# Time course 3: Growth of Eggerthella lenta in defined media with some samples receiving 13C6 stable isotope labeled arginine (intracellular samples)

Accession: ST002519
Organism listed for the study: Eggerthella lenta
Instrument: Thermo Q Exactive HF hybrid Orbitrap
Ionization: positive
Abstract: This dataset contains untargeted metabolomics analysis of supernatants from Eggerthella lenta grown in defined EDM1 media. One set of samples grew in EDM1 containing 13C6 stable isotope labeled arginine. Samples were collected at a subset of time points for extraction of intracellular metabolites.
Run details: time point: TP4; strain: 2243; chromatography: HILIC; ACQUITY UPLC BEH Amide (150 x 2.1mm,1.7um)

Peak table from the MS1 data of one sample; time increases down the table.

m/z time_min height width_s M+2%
196.1837 8.92 8.3e4 13 -
196.1176 8.92 5.0e4 19 -
70.0652 8.93 2.0e5 3 -
115.0868 8.95 6.8e5 8 -
95.0492 8.95 2.7e5 8 -
349.0741 8.95 1.0e5 5 -
348.0710 8.95 8.4e4 5 -
200.0743 8.95 5.2e4 5 -
198.1743 8.96 6.6e4 10 -
198.1180 8.96 6.4e4 4 -
350.0772 8.96 6.2e4 4 -
91.1133 8.98 3.7e5 3 -
103.1231 8.98 1.5e5 4 -
231.1110 8.99 1.4e5 9 -
159.0266 8.99 4.9e4 13 -
72.0810 9.00 4.4e5 5 -
197.1683 9.00 8.6e4 10 -
90.9767 9.01 4.3e4 13 -
110.0602 9.01 4.1e4 34 -
113.9638 9.03 8.8e4 25 -
96.0444 9.03 7.3e4 11 -
200.0745 9.03 5.3e4 9 -
195.1230 9.03 4.6e4 9 -
325.0435 9.04 4.1e5 5 -
348.0291 9.04 7.3e4 5 -
214.0398 9.04 5.4e4 5 -
97.0285 9.05 5.0e4 4 -
60.0446 9.06 3.5e5 4 -
326.0470 9.06 2.9e5 5 -
61.0399 9.06 1.4e5 16 -
86.0601 9.06 1.3e5 20 -
159.9694 9.06 1.2e5 22 -
214.1188 9.06 1.2e5 7 -
347.0257 9.06 1.1e5 5 -
215.1046 9.06 1.0e5 8 -
106.0499 9.06 6.7e4 13 -
369.0076 9.06 5.8e4 5 -
223.9883 9.07 7.4e4 29 -
119.0856 9.07 6.4e4 8 -
238.1677 9.07 5.1e4 2 -
105.0448 9.08 1.6e5 3 -
207.1542 9.08 1.4e5 5 -
214.1325 9.08 6.5e4 9 -
78.0422 9.08 6.0e4 6 -
214.2043 9.08 5.9e4 21 -
75.0999 9.09 3.2e5 11 -
88.0758 9.09 1.9e5 7 -
214.1259 9.09 9.2e4 13 -
64.0159 9.09 6.6e4 20 -
214.0298 9.11 2.6e5 7 -
91.0543 9.11 5.2e4 29 -
120.0809 9.12 3.0e5 37 25
95.0492 9.12 2.8e5 5 -
167.0897 9.12 1.2e5 10 -
285.2247 9.12 1.1e5 4 -
215.0806 9.12 9.3e4 20 -
197.1681 9.12 8.6e4 6 -
584.3572 9.12 7.6e4 3 -
78.0422 9.12 5.8e4 4 -
138.9955 9.12 5.4e4 7 -
397.0307 9.12 5.4e4 3 -
374.0453 9.13 4.0e5 4 -
214.1479 9.13 3.4e5 19 -
192.1346 9.13 2.5e5 4 -
375.0489 9.13 2.3e5 4 -
88.0758 9.13 1.9e5 3 -
354.0587 9.13 1.9e5 4 -
92.0370 9.13 1.7e5 20 -
396.0277 9.13 7.8e4 4 -
405.9825 9.13 7.7e4 4 -
494.8126 9.13 7.4e4 12 -
119.0855 9.13 5.3e4 2 -
218.0912 9.13 4.7e4 46 -
190.1286 9.13 4.6e4 2 -
143.1181 9.13 4.2e4 12 -
90.0551 9.14 4.8e5 16 -
189.1348 9.14 4.1e5 4 -
142.0864 9.14 1.8e5 65 -
188.1398 9.14 1.3e5 4 -
214.9775 9.14 1.0e5 28 -
231.1302 9.14 7.1e4 7 -
196.1516 9.14 5.7e4 28 -
158.0344 9.14 4.7e4 12 -
196.1591 9.15 3.7e5 7 -
198.1814 9.16 1.5e5 13 -
216.0809 9.16 1.2e5 13 -
60.0446 9.17 4.7e5 4 -
220.1652 9.17 1.4e5 3 -
119.0856 9.17 6.6e4 8 -
70.0653 9.19 2.6e5 15 -
142.9483 9.19 2.3e5 3 -
193.9300 9.19 1.1e5 22 -
218.1536 9.19 5.7e4 42 -
562.3444 9.19 5.3e4 8 -
214.2105 9.19 5.1e4 18 -
198.1769 9.20 2.6e5 11 -
606.3708 9.20 6.0e4 19 -
118.0693 9.20 4.9e4 7 -
182.1905 9.20 4.2e4 41 -
196.1803 9.22 1.8e5 16 -
134.0449 9.22 1.7e5 10 -
135.0482 9.22 9.5e4 12 -
213.2072 9.22 8.0e4 6 -
197.1684 9.22 7.1e4 3 -
159.0266 9.22 4.6e4 4 -
154.0170 9.23 1.5e5 4 -
78.0422 9.23 4.8e4 6 -
179.1406 9.24 5.8e5 4 -
102.1278 9.24 1.3e5 3 -
234.9564 9.24 6.0e4 22 -
190.1230 9.24 4.7e4 29 -
371.3164 9.24 4.2e4 22 -
60.0446 9.26 3.6e5 3 -
95.0492 9.26 3.1e5 7 -
196.9611 9.26 2.4e5 6 -
120.9662 9.26 1.1e5 9 -
196.1561 9.26 9.3e4 7 -
416.8609 9.26 8.2e4 6 -
438.8434 9.26 6.5e4 9 -
278.8764 9.27 6.2e4 9 -
218.9439 9.27 6.0e4 9 -
446.8348 9.28 1.3e5 17 -
197.1681 9.28 9.7e4 23 -
214.1303 9.28 7.0e4 9 -
214.0462 9.28 6.0e4 4 -
214.0411 9.28 5.5e4 16 -
158.0195 9.28 4.6e4 15 -
60.0446 9.29 3.4e5 2 -
214.1157 9.29 2.0e5 2 -
121.9663 9.29 7.9e4 21 -
231.1302 9.29 5.8e4 3 -
77.0389 9.30 7.1e5 2 -
196.1839 9.30 7.7e4 25 -
106.0499 9.30 5.8e4 5 -
119.0856 9.30 5.5e4 4 -
105.9539 9.31 6.0e4 23 -
159.0267 9.31 5.5e4 16 -
214.0706 9.32 2.9e5 7 -
95.0492 9.32 2.9e5 3 -
214.0290 9.32 1.8e5 2 -
204.0864 9.32 6.5e4 4 -
146.0272 9.32 5.9e4 30 -
300.8582 9.33 4.3e4 14 -
60.0446 9.34 3.7e5 6 -
111.0918 9.34 1.8e5 9 -
110.0714 9.36 5.2e5 3 -
344.2260 9.36 1.1e5 3 -
145.9856 9.36 6.1e4 22 -
132.1045 9.36 4.8e4 16 -
338.9028 9.36 4.4e4 12 -
115.0867 9.37 6.9e5 7 -
90.0551 9.37 4.4e5 10 -
120.1035 9.37 3.6e5 6 -
70.0653 9.37 2.7e5 9 -
348.8576 9.37 2.5e5 19 -
120.0657 9.37 2.5e5 75 -
88.0758 9.37 1.9e5 6 -
178.0588 9.37 1.5e5 7 -
103.9557 9.37 1.3e5 21 -
419.3163 9.37 9.8e4 68 -
119.0855 9.37 8.1e4 2 -
196.1199 9.37 6.8e4 10 -
389.8844 9.37 6.2e4 5 -
405.9506 9.37 5.9e4 9 -
220.1704 9.37 5.6e4 35 -
448.8358 9.37 5.3e4 19 -
106.0498 9.37 5.0e4 8 -
125.9864 9.37 4.5e4 16 -
149.0235 9.37 4.4e4 12 -
101.1074 9.38 2.0e5 27 -
196.1800 9.38 1.6e5 5 -
216.0808 9.38 1.5e5 11 -
214.9778 9.38 8.9e4 3 -
233.1221 9.38 7.3e4 88 -
540.3315 9.38 5.3e4 12 -
73.0842 9.38 4.4e4 33 -
162.0970 9.38 1.1e5 7 -
215.0807 9.38 8.5e4 7 -
198.1769 9.39 2.9e5 21 -
196.1615 9.39 2.7e5 12 -
293.0984 9.40 4.9e4 18 -
109.0635 9.40 4.8e4 9 -
214.1157 9.41 1.3e5 12 -
157.0742 9.41 6.4e4 7 -
209.0923 9.41 4.6e4 23 -
75.0999 9.43 2.4e5 6 -
198.1814 9.43 1.9e5 7 -
228.1967 9.43 1.5e5 44 -
214.1263 9.43 1.0e5 6 -
60.0558 9.43 6.2e4 40 -
118.0691 9.43 5.4e4 6 -
195.1228 9.43 4.9e4 20 -
468.8174 9.44 5.2e4 19 -
214.0264 9.44 4.6e4 5 -
181.1390 9.45 2.0e5 4 -
350.8583 9.45 4.3e4 13 -
196.1800 9.46 1.8e5 7 -
214.2045 9.46 6.0e4 13 -
95.0492 9.47 3.8e5 19 -
86.0601 9.47 1.4e5 11 -
